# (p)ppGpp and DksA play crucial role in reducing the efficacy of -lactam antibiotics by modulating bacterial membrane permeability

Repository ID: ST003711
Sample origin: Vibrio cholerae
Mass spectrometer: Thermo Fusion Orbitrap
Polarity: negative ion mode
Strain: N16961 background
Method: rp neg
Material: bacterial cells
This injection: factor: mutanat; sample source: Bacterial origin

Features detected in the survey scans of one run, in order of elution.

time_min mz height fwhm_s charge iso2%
12.20 339.8835 6.4e3 32 - -
12.20 313.8807 5.4e3 58 - -
12.20 677.8152 4.9e3 23 - -
12.23 306.9193 3.5e4 50 - -
12.23 362.9411 3.1e4 41 - -
12.23 90.9927 1.5e4 32 - -
12.23 308.9164 1.3e4 34 - -
12.23 91.0129 1.3e4 12 - -
12.23 91.0141 1.1e4 32 - -
12.23 396.8912 7.8e3 44 - -
12.23 281.9248 7.6e3 28 - -
12.23 209.9191 6.9e3 23 - -
12.23 390.8808 6.7e3 30 - -
12.23 228.9030 6.6e3 32 - -
12.23 254.9058 6.3e3 28 - -
12.23 298.8875 5.8e3 39 - -
12.23 458.8684 5.5e3 43 - -
12.23 588.8258 5.3e3 34 - -
12.23 546.8413 5.0e3 11 - -
12.23 146.9439 4.7e3 69 - -
12.26 374.9067 2.0e4 46 - -
12.26 162.9398 1.4e4 37 - -
12.26 379.9311 1.2e4 37 - -
12.26 442.8941 1.2e4 50 - -
12.26 599.8711 1.0e4 48 - -
12.26 322.8933 8.5e3 25 - -
12.26 91.2349 7.0e3 11 - -
12.26 214.9534 5.9e3 74 - -
12.26 130.9575 5.2e3 46 - -
12.26 292.9869 5.1e3 34 - -
12.26 254.9393 4.3e3 16 - -
12.26 130.9790 4.1e3 27 - -
12.26 420.8998 3.8e3 11 - -
12.29 469.9131 1.7e4 48 - -
12.29 255.9220 1.3e4 58 - -
12.29 349.9122 1.3e4 43 - -
12.29 417.8997 9.2e3 37 - -
12.29 90.9952 9.1e3 14 - -
12.29 480.8863 7.8e3 27 - -
12.29 640.8399 7.2e3 23 - -
12.29 447.9187 6.0e3 34 - -
12.29 656.8133 5.2e3 23 - -
12.29 683.8325 4.7e3 20 - -
12.29 735.8458 4.3e3 9 - -
12.29 136.9096 4.0e3 27 - -
12.32 332.9221 2.1e4 37 - -
12.32 520.9105 1.9e4 46 - -
12.32 240.9288 1.3e4 55 - -
12.32 204.9568 1.3e4 41 - -
12.32 146.9828 5.1e3 28 - -
12.32 667.8587 4.5e3 43 - -
12.32 538.8449 3.3e3 14 - -
12.35 536.8844 1.1e4 39 - -
12.35 112.9997 9.8e3 7 - -
12.35 296.8904 8.4e3 53 - -
12.35 172.9579 6.0e3 41 - -
12.35 718.8559 5.7e3 39 - -
12.35 76.9878 5.1e3 39 - -
12.35 547.0637 3.7e3 20 - -
12.38 147.9628 1.4e4 71 - -
12.38 485.8871 1.0e4 39 - -
12.38 430.9286 9.8e3 32 - -
12.38 588.8980 9.5e3 35 - -
12.38 376.9038 6.0e3 43 - -
12.38 159.9818 5.6e3 53 - -
12.38 407.8711 4.5e3 32 - -
12.38 296.9513 4.2e3 16 - -
12.41 452.9231 3.0e4 51 - -
12.41 323.9095 1.6e4 62 - -
12.41 468.8969 1.3e4 35 - -
12.41 537.9007 1.1e4 55 - -
12.41 553.8746 8.1e3 34 - -
12.41 604.8722 6.5e3 35 - -
12.41 131.9799 5.1e3 20 - -
12.41 367.9067 4.9e3 39 - -
12.41 614.8284 3.2e3 12 - -
12.41 724.8013 2.9e3 12 - -
12.44 154.9741 2.7e4 44 - -
12.44 177.9569 1.3e4 73 - -
12.44 90.9954 9.6e3 12 - -
12.44 136.8620 6.0e3 80 - -
12.44 578.8693 5.8e3 41 - -
12.44 428.8723 4.3e3 12 - -
12.44 188.9330 4.1e3 14 - -
12.44 381.8682 3.1e3 12 - -
12.47 90.9932 1.9e4 19 - -
12.47 91.0142 1.7e4 30 - -
12.47 400.9095 1.6e4 34 - -
12.47 459.8845 7.8e3 53 - -
12.47 181.9766 6.4e3 51 - -
12.47 526.8559 5.5e3 21 - -
12.47 656.8854 5.1e3 25 - -
12.47 475.8586 4.7e3 21 - -
12.47 298.9436 4.4e3 27 - -
12.47 364.9387 4.0e3 20 - -
12.47 112.9709 3.9e3 16 - -
12.47 227.8945 3.8e3 9 - -
12.50 401.9257 2.4e4 57 - -
12.50 418.9160 8.2e3 50 - -
12.50 510.8815 7.6e3 53 - -
12.50 222.9500 4.4e3 23 - -
12.50 135.0311 4.2e3 91 - -
12.50 367.9186 3.4e3 16 - -
12.50 410.8656 3.2e3 18 - -
12.50 191.9302 2.7e3 25 - -
12.53 166.9941 4.9e3 46 - -
12.53 220.9659 3.7e3 18 - -
12.55 114.9897 9.5e3 27 - -
12.55 486.9034 5.7e3 64 - -
12.55 330.9209 5.3e3 25 - -
12.55 554.8909 3.7e3 34 - -
12.55 213.9151 3.3e3 14 - -
12.58 280.9383 1.3e4 32 - -
12.58 605.8884 6.0e3 58 - -
12.58 527.8720 5.4e3 60 - -
12.58 219.9515 5.1e3 78 - -
12.58 238.9371 4.9e3 87 - -
12.61 143.1076 4.3e3 71 - -
12.61 118.9307 3.9e3 50 - -
12.61 112.0038 3.0e3 12 - -
12.64 202.9610 5.0e3 39 - -
12.64 348.8595 4.8e3 14 - -
12.64 444.8910 4.2e3 39 - -
12.67 201.9324 6.5e3 34 - -
12.67 136.9835 4.0e3 11 - -
12.67 144.9432 3.9e3 16 - -
12.70 136.8630 1.6e4 27 - -
12.70 201.8892 5.2e3 43 - -
12.70 91.2347 5.1e3 19 - -
12.73 184.9503 7.1e3 43 - -
12.73 340.8996 6.1e3 62 - -
12.73 277.8771 5.2e3 16 - -
12.73 112.0232 3.3e3 19 - -
12.73 297.9008 2.9e3 11 - -
12.76 282.9410 6.8e3 71 - -
12.76 320.9534 5.9e3 44 - -
12.76 283.2646 2.5e3 18 - -
12.79 96.9599 2.9e4 25 - -
12.79 408.8872 4.4e3 32 - -
12.79 222.9499 3.1e3 34 - -
12.82 270.9710 1.4e4 50 - -
12.82 548.8735 4.5e3 7 - -
12.85 192.9934 3.2e4 42 - -
12.85 242.9760 1.2e4 39 - -
12.85 169.0869 4.0e3 62 - -
12.85 138.8600 3.7e3 12 - -
12.85 354.9455 3.3e3 14 - -
12.85 101.9408 2.9e3 25 - -
12.88 152.9253 5.0e3 41 - -
12.91 525.1286 4.6e3 34 - -
12.91 376.9230 2.5e3 11 - -
12.94 90.9930 1.8e4 43 - -
12.94 164.9984 6.3e3 43 - -
12.94 430.9287 4.9e3 16 - -
12.94 254.9266 4.3e3 23 - -
12.94 150.9467 4.0e3 25 - -
12.94 482.8999 3.8e3 23 - -
12.94 123.0198 3.1e3 23 - -
12.94 379.9220 2.8e3 16 - -
12.97 136.8629 1.5e4 7 - -
12.97 133.0141 3.7e3 39 - -
12.97 141.0192 3.3e3 39 - -
12.97 615.8445 3.3e3 12 - -
12.97 327.8594 3.1e3 18 - -
12.97 358.9222 2.7e3 21 - -
13.00 91.2348 3.5e3 16 - -
13.00 292.9584 3.4e3 34 - -
13.00 248.9224 2.9e3 11 - -
13.03 114.9897 9.4e3 25 - -
13.03 554.8907 3.2e3 32 - -
13.03 215.0098 3.0e3 19 - -
13.03 176.9622 2.6e3 12 - -
13.06 596.1655 1.4e4 68 2 -
13.06 410.9354 4.1e3 21 - -
13.06 244.9856 4.0e3 12 - -
13.06 392.9302 3.9e3 18 - -
13.06 204.9934 3.3e3 27 - -
13.06 306.9241 3.1e3 27 - -
13.06 146.9828 2.8e3 18 - -
13.06 145.9496 2.5e3 14 - -
13.06 240.9031 2.4e3 19 - -
13.09 210.9496 2.9e4 57 - -
13.09 196.9439 1.4e4 50 - -
13.09 561.5406 4.0e3 12 - -
13.09 222.9848 2.9e3 11 - -
13.12 162.8390 3.4e4 34 - -
13.12 314.9530 4.3e3 37 - -
13.12 171.8319 3.7e3 12 - -
13.12 426.0224 2.9e3 18 - -
13.12 255.2332 2.9e3 27 - -
13.12 504.8648 2.8e3 11 - -
13.14 442.9125 4.0e3 11 - -
13.17 167.9729 4.6e3 14 - -
13.17 440.9119 4.4e3 60 - -
13.17 228.9634 4.2e3 23 - -
13.17 249.9050 3.8e3 12 - -
13.17 354.9454 3.7e3 32 - -
13.17 338.9165 3.0e3 32 - -
13.20 88.9879 4.4e3 73 - -
13.20 142.9750 3.8e3 43 - -
13.20 438.8742 3.1e3 29 - -
13.20 298.9436 3.1e3 23 - -
13.20 364.8963 3.1e3 30 - -
13.23 91.0143 1.5e4 20 - -
13.23 314.9139 5.2e3 32 - -
13.23 280.9400 4.3e3 39 - -
13.23 203.8863 3.9e3 37 - -
13.23 269.2124 3.4e3 16 - -
13.23 140.0351 3.1e3 20 - -
13.23 159.9862 2.9e3 16 - -
13.23 208.9415 2.9e3 25 - -
13.26 76.0119 3.7e3 16 - -
13.26 203.9368 3.1e3 18 - -
13.30 197.8898 3.1e4 7 - -
13.30 170.8708 2.5e4 7 - -
13.30 102.9486 2.0e4 11 - -
13.30 216.8771 2.0e4 7 - -
13.30 191.8550 1.9e4 7 - -
13.30 188.9331 1.8e4 7 - -
13.30 141.8679 1.6e4 7 - -
13.30 136.9097 1.5e4 11 - -
13.30 163.9287 1.4e4 14 - -
13.30 241.8992 1.4e4 13 - -
13.30 172.8678 1.4e4 7 - -
13.30 224.9089 1.4e4 11 - -
13.30 307.8561 1.4e4 9 - -
13.30 194.9243 1.4e4 14 - -
13.30 199.8869 9.6e3 14 - -
13.30 248.8872 8.5e3 11 - -
13.30 128.8779 7.9e3 11 - -
13.30 126.8808 7.3e3 11 - -
13.30 179.0349 5.5e3 36 - -
13.30 158.8466 5.3e3 36 - -
13.30 330.8994 4.9e3 27 - -
13.30 286.9189 3.9e3 18 - -
13.33 134.0471 3.1e4 112 - -
13.33 90.7729 6.0e3 98 - -
13.33 174.8289 5.2e3 36 - -
13.33 186.9340 4.8e3 16 - -
13.33 132.0300 3.1e3 11 - -
13.36 162.8933 4.8e3 60 - -
13.36 313.8806 3.4e3 18 - -
13.36 387.8760 3.2e3 37 - -
13.39 208.9366 1.2e4 57 - -
13.39 439.0859 6.4e3 48 - -
13.39 106.9929 5.7e3 52 - -
13.39 199.0976 4.4e3 45 - -
13.39 250.1450 4.0e3 23 - -
13.39 365.8837 2.8e3 20 - -
13.39 179.0713 2.5e3 25 - -
13.42 146.9877 3.2e3 23 - -
13.42 222.9848 3.0e3 27 - -
13.44 240.9529 3.7e3 23 - -
13.44 85.0293 3.2e3 27 - -
13.44 437.8485 2.9e3 23 - -
13.44 255.2331 2.7e3 12 - -
13.47 167.9729 4.0e3 21 - -
13.47 360.9709 3.7e3 25 - -
13.47 181.9471 3.6e3 43 - -
13.47 561.5407 3.2e3 14 - -
13.50 229.9373 3.8e3 30 - -
13.50 112.0232 3.7e3 23 - -
13.53 90.9925 1.3e4 12 - -
13.53 90.7736 4.8e3 75 - -
13.53 201.8892 4.7e3 14 - -
13.53 504.8652 3.1e3 14 - -
13.53 318.9297 3.1e3 37 - -
13.53 440.8892 3.1e3 11 - -
13.53 565.0483 2.8e3 9 - -
13.53 133.0140 2.8e3 11 - -
13.56 403.8786 3.0e3 9 - -
13.59 82.9717 3.2e4 34 - -
13.59 468.8970 3.2e3 18 - -
13.59 171.8319 3.1e3 21 - -
13.59 424.8182 3.1e3 19 - -
13.62 102.0276 2.7e3 16 - -
13.62 480.8865 2.4e3 11 - -
13.65 365.8834 4.2e3 11 - -
13.65 412.8990 4.1e3 25 - -
13.65 224.9088 3.3e3 11 - -
13.65 213.8733 3.3e3 23 - -
13.68 116.0351 2.8e4 103 - -
13.68 130.0508 9.5e3 64 - -
13.68 74.0245 2.9e3 12 - -
13.71 248.9224 4.4e3 25 - -
13.71 410.9353 3.4e3 27 - -
13.74 383.0525 5.5e3 39 - -
13.74 174.8283 4.8e3 14 - -
13.74 349.9123 2.7e3 14 - -
13.80 241.8826 2.7e3 11 - -
13.80 359.8713 2.2e3 11 - -
